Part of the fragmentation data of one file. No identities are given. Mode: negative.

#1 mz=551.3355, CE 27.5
469.333: 100%; 470.336: 8%; 551.336: 57%

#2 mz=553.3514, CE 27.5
471.348: 100%; 472.351: 5%; 553.351: 58%

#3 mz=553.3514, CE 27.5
471.348: 100%; 472.352: 7%; 553.352: 59%

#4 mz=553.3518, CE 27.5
471.348: 100%; 472.350: 8%; 553.351: 60%

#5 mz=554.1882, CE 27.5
61.988: 100%

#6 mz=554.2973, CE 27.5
61.988: 8%; 176.110: 3%; 209.118: 100%; 227.129: 15%; 374.307: 3%; 435.346: 4%

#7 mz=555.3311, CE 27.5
52.761: 18%; 53.139: 17%; 65.998: 19%; 69.144: 100%; 82.472: 16%; 84.675: 19%; 88.171: 19%; 136.911: 24%; 214.690: 20%; 504.184: 22%

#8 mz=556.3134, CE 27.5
59.014: 4%; 101.025: 4%; 253.093: 15%; 277.217: 100%; 278.221: 6%; 279.233: 4%

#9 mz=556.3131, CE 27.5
61.988: 100%

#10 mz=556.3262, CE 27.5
61.988: 100%; 471.348: 15%; 472.353: 4%; 556.326: 70%

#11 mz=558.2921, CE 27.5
61.988: 100%

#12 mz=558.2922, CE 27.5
61.988: 100%; 125.025: 6%; 318.038: 4%

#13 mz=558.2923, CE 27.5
61.988: 100%; 473.363: 8%

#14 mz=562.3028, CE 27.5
59.014: 4%; 61.988: 100%

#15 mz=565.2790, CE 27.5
59.014: 46%; 61.988: 100%; 78.940: 25%; 79.958: 30%; 96.960: 51%; 111.014: 29%; 113.017: 23%; 135.046: 91%; 169.014: 39%; 179.945: 24%; 209.119: 51%; 309.283: 29%; 521.207: 39%; 554.274: 37%

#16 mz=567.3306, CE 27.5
485.327: 100%; 486.330: 5%; 567.331: 47%

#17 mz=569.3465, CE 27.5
61.988: 5%; 480.027: 4%; 487.344: 100%; 569.347: 47%

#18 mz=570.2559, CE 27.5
61.988: 100%; 488.347: 4%

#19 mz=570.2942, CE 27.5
61.988: 100%

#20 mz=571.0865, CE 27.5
121.030: 55%; 187.001: 12%; 197.061: 7%; 205.012: 6%; 265.048: 15%; 295.062: 9%; 309.075: 8%; 353.065: 11%; 369.073: 9%; 379.042: 12%; 457.091: 23%; 483.070: 16%; 545.107: 48%; 571.086: 100%

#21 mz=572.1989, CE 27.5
61.988: 100%

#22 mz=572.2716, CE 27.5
61.988: 100%

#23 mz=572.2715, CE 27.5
61.988: 100%

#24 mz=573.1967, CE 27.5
59.014: 6%; 80.917: 23%; 89.025: 3%; 117.004: 4%; 141.005: 10%; 141.017: 4%; 255.102: 4%; 283.098: 19%; 311.093: 49%; 325.109: 3%; 326.116: 44%; 341.139: 100%; 342.143: 4%; 423.139: 11%

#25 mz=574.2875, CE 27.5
61.988: 100%

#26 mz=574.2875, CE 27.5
61.988: 100%

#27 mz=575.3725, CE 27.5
132.905: 83%; 262.051: 89%; 382.861: 100%; 420.458: 91%

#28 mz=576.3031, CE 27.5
61.988: 100%

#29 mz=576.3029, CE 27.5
61.988: 100%

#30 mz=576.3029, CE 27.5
61.988: 100%

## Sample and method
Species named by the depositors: Stachyurus yunnanensis
MS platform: Q Exactive
Project: Reference metabolome of Stachyurus yunnanensis, several tissues, redundant spectra removed
